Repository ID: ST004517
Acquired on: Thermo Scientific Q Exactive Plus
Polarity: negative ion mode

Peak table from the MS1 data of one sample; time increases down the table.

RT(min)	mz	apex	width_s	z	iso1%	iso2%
12.12	259.1920	7.3e5	3	1	14	-
12.12	581.2415	3.9e5	3	1	36	-
12.12	300.2008	3.5e5	3	1	22	-
12.12	397.1696	2.8e5	3	-	-	-
12.12	611.3804	2.2e5	10	1	39	-
12.12	383.0716	1.5e5	3	-	-	-
12.12	721.4305	1.4e5	12	1	42	-
12.12	480.2802	1.2e5	3	-	-	-
12.12	649.3969	9.7e4	3	-	-	-
12.13	291.1607	3.2e5	3	-	-	-
12.13	435.2757	2.5e5	4	1	25	-
12.13	337.1663	1.6e5	3	-	-	-
12.13	414.1784	1.5e5	4	1	25	-
12.14	427.1800	8.0e5	3	1	21	-
12.14	497.3491	5.5e5	3	1	28	-
12.14	492.3337	5.4e5	3	1	30	-
12.14	424.1805	2.8e5	3	-	-	-
12.14	529.2598	2.6e5	3	-	-	-
12.14	591.3482	1.8e5	3	1	37	-
12.14	253.1451	1.3e5	4	-	-	-
12.14	551.2418	1.2e5	3	-	-	-
12.14	985.5407	9.9e4	3	-	-	-
12.15	463.3072	2.8e5	3	1	29	-
12.15	538.3216	2.6e5	3	1	38	-
12.15	285.2076	2.3e5	3	-	-	-
12.15	223.1343	2.3e5	3	1	13	-
12.15	535.3646	1.5e5	3	-	-	-
12.15	545.3161	1.3e5	4	1	28	-
12.15	513.2536	1.1e5	3	-	-	-
12.15	429.0833	9.9e4	4	-	-	-
12.16	368.1906	6.7e5	3	1	20	-
12.16	451.2168	2.2e5	5	1	29	-
12.17	497.2950	3.3e5	5	1	31	-
12.17	393.2290	9.7e4	3	-	-	-
12.19	1113.5721	3.8e5	3	1	59	21
12.19	459.2736	3.8e5	3	-	-	-
12.19	537.2165	3.1e5	3	-	-	-
12.19	1067.5657	2.6e5	3	1	68	26
12.19	422.3131	2.6e5	3	-	-	-
12.19	227.1294	2.0e5	3	-	-	-
12.19	293.1764	1.2e5	3	-	-	-
12.19	361.2060	1.0e5	7	-	-	-
12.19	328.1626	1.1e6	3	2	42	-
12.19	511.3283	4.3e5	5	1	32	-
12.19	481.3180	2.1e5	2	-	-	-
12.19	506.3489	1.9e5	2	-	-	-
12.19	512.2691	1.8e5	5	-	-	-
12.19	528.3181	1.4e5	6	-	-	-
12.19	302.1295	1.3e5	13	-	-	-
12.21	657.3322	5.1e5	4	1	39	-
12.21	311.1869	4.4e5	3	-	-	-
12.21	490.2822	1.5e5	4	-	-	-
12.21	379.0765	9.4e5	3	1	18	-
12.21	442.0723	8.9e5	4	-	-	-
12.21	335.1869	6.7e5	4	-	-	-
12.21	859.6807	6.7e5	3	1	70	-
12.21	468.2606	5.7e5	3	1	26	-
12.21	464.0930	5.5e5	3	-	-	-
12.21	835.5592	3.5e5	2	-	-	-
12.21	555.3000	2.8e5	3	-	-	-
12.21	97.4388	2.8e5	5	-	-	-
12.21	313.0722	2.6e5	3	-	-	-
12.21	873.6618	2.5e5	5	1	86	-
12.21	543.3002	2.0e5	6	-	-	-
12.21	187.1342	2.0e5	4	-	-	-
12.21	524.3084	1.3e5	6	-	-	-
12.21	465.2867	1.3e5	11	-	-	-
12.21	438.0998	1.1e5	4	-	-	-
12.21	395.2110	1.1e5	3	-	-	-
12.21	507.2975	1.1e5	13	-	-	-
12.23	353.0834	6.7e5	4	-	-	-
12.23	90.3972	6.1e5	3	-	-	-
12.23	851.5943	4.8e5	4	1	54	31
12.23	90.9555	4.7e5	3	-	-	-
12.23	203.8938	4.5e5	3	-	-	-
12.23	593.1313	3.5e5	3	-	-	-
12.23	101.8214	3.3e5	4	-	-	-
12.23	525.2175	3.0e5	4	1	45	-
12.23	407.0132	2.7e5	4	-	-	-
12.23	93.0636	2.2e5	4	-	-	-
12.23	441.1955	2.0e5	4	-	-	-
12.23	481.2810	1.6e5	10	-	-	-
12.23	113.5737	1.5e5	4	-	-	-
12.23	513.2538	1.2e5	6	-	-	-
12.23	455.2420	1.2e5	4	-	-	-
12.23	407.5438	1.1e5	4	-	-	-
12.23	408.1526	1.1e5	3	-	-	-
12.23	525.3069	1.1e5	9	-	-	-
12.23	495.2977	1.0e5	4	-	-	-
12.23	663.2921	9.3e4	5	-	-	-
12.24	479.3020	8.3e5	3	1	31	-
12.24	97.4399	5.5e5	4	-	-	-
12.24	507.2060	4.4e5	6	1	49	-
12.24	301.6278	3.8e5	17	-	-	-
12.24	523.3054	2.1e5	16	-	-	-
12.24	377.2336	2.0e5	4	-	-	-
12.24	483.2974	2.0e5	14	-	-	-
12.24	513.3446	1.9e5	10	-	-	-
12.24	449.3277	1.8e5	5	-	-	-
12.24	439.2711	1.8e5	10	-	-	-
